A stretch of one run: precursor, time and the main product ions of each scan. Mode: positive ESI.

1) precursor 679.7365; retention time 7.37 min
158.964 45
200.952 133
226.955 82
677.444 999
679.739 68

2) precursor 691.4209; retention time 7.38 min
216.924 29
226.952 26
655.377 16
669.397 33
669.731 41
670.062 34
688.433 41
689.447 397
691.424 999

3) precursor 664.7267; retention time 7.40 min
89.059 222
200.954 377
226.952 208
307.262 426
640.044 987
640.378 999
640.719 427
661.412 651
662.413 451
664.723 424

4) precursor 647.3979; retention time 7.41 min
89.058 14
307.267 16
625.370 87
625.703 74
626.038 68
644.400 23
644.892 13
645.018 14
645.415 155
647.397 999

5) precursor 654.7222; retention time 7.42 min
128.956 31
200.950 46
610.682 61
611.026 76
611.365 54
651.422 45
652.411 41
654.718 999

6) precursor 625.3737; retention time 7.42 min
477.990 41
540.006 108
622.028 999
623.032 278
625.372 56

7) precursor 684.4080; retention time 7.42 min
133.089 42
158.964 54
216.919 76
226.952 94
227.200 70
343.224 45
640.050 229
640.379 99
640.714 99
684.406 999

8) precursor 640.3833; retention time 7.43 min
128.954 33
200.955 26
242.935 30
307.268 35
308.268 25
596.020 68
596.682 62
613.339 30
637.396 25
640.379 999

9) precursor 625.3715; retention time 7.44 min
540.007 134
622.030 999
623.032 246
625.369 117

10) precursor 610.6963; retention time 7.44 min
128.953 26
133.087 32
135.116 30
200.950 126
307.261 36
577.859 25
607.397 56
607.886 45
608.385 22
610.695 999

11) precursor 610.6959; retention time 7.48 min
149.134 17
200.953 80
307.262 21
330.255 17
566.668 141
567.002 116
567.339 58
567.666 20
580.349 43
610.694 999

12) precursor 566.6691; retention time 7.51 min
89.060 51
107.085 23
158.964 39
226.951 61
307.262 29
536.324 29
563.358 42
566.668 999

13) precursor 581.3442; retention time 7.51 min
177.111 31
302.243 39
307.262 40
514.307 28
537.318 41
537.659 71
537.989 44
548.320 32
579.352 43
581.345 999

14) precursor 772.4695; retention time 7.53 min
133.087 11
177.111 9
226.950 9
307.261 41
308.266 7
706.430 38
706.930 25
707.435 13
769.133 7
772.468 999

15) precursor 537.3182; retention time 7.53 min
144.078 48
200.952 166
288.156 45
375.202 58
376.198 45
433.221 60
433.723 48
504.306 44
537.321 999

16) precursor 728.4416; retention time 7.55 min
133.085 14
177.113 8
200.950 5
307.263 37
308.268 10
662.399 21
662.906 14
663.419 6
724.762 6
728.443 999

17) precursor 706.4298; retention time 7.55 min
89.060 12
133.084 16
177.111 7
226.951 15
307.264 48
640.044 6
640.387 20
670.400 9
703.427 10
706.429 999

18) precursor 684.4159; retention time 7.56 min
89.060 15
133.086 12
216.923 12
226.952 14
307.263 56
618.379 8
640.379 9
648.387 7
681.409 13
684.416 999

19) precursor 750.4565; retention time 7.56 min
89.059 13
177.111 13
226.950 13
307.261 38
309.276 15
684.417 51
684.914 51
685.410 18
747.475 13
750.455 999

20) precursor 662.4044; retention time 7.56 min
133.086 23
307.266 59
308.266 12
596.018 13
596.348 11
626.385 12
640.036 24
640.091 13
640.722 14
662.403 999

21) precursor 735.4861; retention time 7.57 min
507.277 6
706.427 18
706.932 12
732.494 6
735.486 999

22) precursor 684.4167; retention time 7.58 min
133.084 25
158.965 18
216.921 34
255.232 175
256.238 39
307.260 35
507.265 17
618.383 31
618.879 16
684.417 999

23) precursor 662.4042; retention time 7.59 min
128.952 16
200.952 42
308.271 16
596.025 22
596.357 21
596.855 16
617.701 16
626.367 22
659.403 40
662.404 999

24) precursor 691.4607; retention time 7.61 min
216.921 22
226.954 14
305.246 11
531.303 9
646.717 10
662.404 33
688.472 17
689.412 12
689.472 14
691.461 999

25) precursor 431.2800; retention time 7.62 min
90.976 99
158.965 144
226.952 123
311.299 109
431.281 999

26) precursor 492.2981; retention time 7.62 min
128.956 53
489.306 63
492.296 999

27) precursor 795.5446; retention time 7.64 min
728.443 13
728.945 17
795.544 999

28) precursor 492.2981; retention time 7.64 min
82.946 58
89.058 118
255.232 776
256.238 107
265.081 125
281.242 98
373.237 58
492.300 999

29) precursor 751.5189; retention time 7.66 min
226.953 8
684.417 6
751.519 999

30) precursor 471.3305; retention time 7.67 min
200.953 10
281.250 9
468.338 195
469.341 49
471.330 999

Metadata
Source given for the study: Marine Sediment
Instrument: impact
Run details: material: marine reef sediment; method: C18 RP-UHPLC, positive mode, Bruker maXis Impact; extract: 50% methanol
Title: SEED Sediment Samples Dec 2018
